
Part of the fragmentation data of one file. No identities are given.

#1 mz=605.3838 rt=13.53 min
VERY STRONG [over 50%] at m/z 108.083 111.102 124.113 196.088 209.116 237.132 422.216 605.377.
STRONG [20 to 50%] at m/z 136.104 152.144 154.057 168.137 183.082 209.070 252.149 253.166 270.065 300.126 335.106 339.196 353.122 382.215 407.146 407.197 474.258 490.271 562.341 575.377.

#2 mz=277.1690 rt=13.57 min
VERY STRONG [over 50%] at m/z 277.169.

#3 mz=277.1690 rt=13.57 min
VERY STRONG [over 50%] at m/z 222.129 236.137 250.149.
STRONG [20 to 50%] at m/z 144.061 180.078 194.093 207.102 208.111 221.113 249.135.
MEDIUM [5 to 20%] at m/z 122.054 134.094 149.021 174.099 193.084 198.109 206.100 209.115 218.094 219.100 220.112 234.129 237.138 244.116 248.146 251.158 261.140 264.162.

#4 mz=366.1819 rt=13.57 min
VERY STRONG [over 50%] at m/z 297.196.
STRONG [20 to 50%] at m/z 298.199 303.196.
MEDIUM [5 to 20%] at m/z 102.128 297.349 303.698 311.187 339.172.
WEAK [up to 5%] at m/z 295.191 297.698 299.202 304.198 308.187 316.186 337.191 340.180 355.201.

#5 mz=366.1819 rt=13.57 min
VERY STRONG [over 50%] at m/z 136.099 138.089 195.097 205.097 226.129 293.136 307.139 334.157 349.193.
STRONG [20 to 50%] at m/z 154.060 172.108 210.121 224.125 233.064 237.132 252.078 252.163 255.068 261.102 273.147 274.118 276.099 282.166 283.110 308.137 335.151 343.202 352.191.

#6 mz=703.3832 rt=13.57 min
VERY STRONG [over 50%] at m/z 703.384.

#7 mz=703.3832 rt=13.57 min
VERY STRONG [over 50%] at m/z 180.104 203.091 208.104 297.191 354.230.
STRONG [20 to 50%] at m/z 113.081 121.987 128.064 172.113 176.087 182.120 186.087 197.099 198.092 200.101 206.114 224.106 236.130 249.128 262.112 265.130 266.147 320.180 464.250 522.270 560.300 584.304 643.317.

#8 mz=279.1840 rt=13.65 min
VERY STRONG [over 50%] at m/z 279.185.

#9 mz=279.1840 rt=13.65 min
VERY STRONG [over 50%] at m/z 152.136 250.147 251.154 279.185.
STRONG [20 to 50%] at m/z 105.067 115.045 124.110 143.071 158.094 191.072 196.106 206.089 209.114 218.087 222.122 236.141 260.127.
MEDIUM [5 to 20%] at m/z 118.060 136.069 144.078 194.095 198.116 220.115 233.115 234.108 235.134 237.138 248.100.

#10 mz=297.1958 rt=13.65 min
VERY STRONG [over 50%] at m/z 297.196.
WEAK [up to 5%] at m/z 295.189.

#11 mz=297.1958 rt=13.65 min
VERY STRONG [over 50%] at m/z 297.196.
STRONG [20 to 50%] at m/z 144.079 152.107 210.124 222.127 236.143.
MEDIUM [5 to 20%] at m/z 107.084 110.098 124.112 158.097 182.095 194.096 207.101 208.112 209.117 221.116 223.129 224.138 225.127 237.136 238.154 250.153 251.159 253.172 266.157 268.167 269.172 279.186.

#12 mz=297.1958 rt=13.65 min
VERY STRONG [over 50%] at m/z 297.194.
STRONG [20 to 50%] at m/z 152.107 210.128 222.126 236.142.
MEDIUM [5 to 20%] at m/z 111.081 131.071 144.079 146.093 158.059 158.093 181.088 206.094 207.100 208.110 209.117 221.116 223.130 224.138 225.117 237.138 250.153 251.154 266.151 268.170 279.184 280.185.
WEAK [up to 5%] at m/z 211.129.
